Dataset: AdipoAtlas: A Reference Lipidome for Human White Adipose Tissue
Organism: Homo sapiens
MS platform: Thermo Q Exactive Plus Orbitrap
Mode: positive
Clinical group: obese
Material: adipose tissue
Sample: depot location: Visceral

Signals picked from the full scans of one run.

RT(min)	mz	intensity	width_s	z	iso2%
6.25	841.985	1.0e6	3	-	-
6.25	556.009	1.0e6	6	-	-
6.25	872.997	9.0e5	8	-	-
6.25	1082.021	6.5e5	4	-	-
6.25	1089.532	2.5e6	8	-	-
6.25	713.007	1.3e6	6	-	-
6.25	502.981	1.3e6	7	-	-
6.25	882.985	7.8e5	6	-	-
6.25	187.078	7.2e5	13	-	-
6.25	350.788	5.1e5	7	-	-
6.26	231.084	1.6e6	6	-	-
6.26	718.979	1.6e6	5	-	-
6.26	335.069	1.5e6	5	-	-
6.26	954.499	1.5e6	5	-	-
6.26	269.143	1.4e6	11	-	-
6.26	436.012	1.3e6	9	-	-
6.26	172.980	1.2e6	13	-	-
6.26	268.856	1.1e6	9	-	-
6.26	350.987	1.1e6	10	-	-
6.26	678.479	1.0e6	5	-	-
6.26	850.962	9.4e5	5	-	-
6.26	1159.006	8.9e5	9	-	-
6.26	993.011	7.6e5	8	-	-
6.26	681.989	7.5e5	6	-	-
6.26	515.041	5.8e5	4	-	-
6.26	760.982	5.7e5	4	-	-
6.26	171.099	4.8e5	7	-	-
6.27	871.995	2.6e6	9	-	-
6.27	518.016	1.6e6	8	-	-
6.27	272.006	1.6e6	10	-	-
6.27	417.072	1.3e6	5	-	-
6.27	836.012	1.2e6	9	-	-
6.27	852.551	1.0e6	7	-	-
6.27	708.990	8.3e5	10	-	-
6.27	818.595	6.9e5	4	-	-
6.27	447.020	6.5e5	12	-	-
6.27	201.991	5.8e5	6	-	-
6.27	955.000	4.4e5	4	-	-
6.28	898.592	2.4e6	3	1	-
6.28	544.484	2.2e6	10	2	-
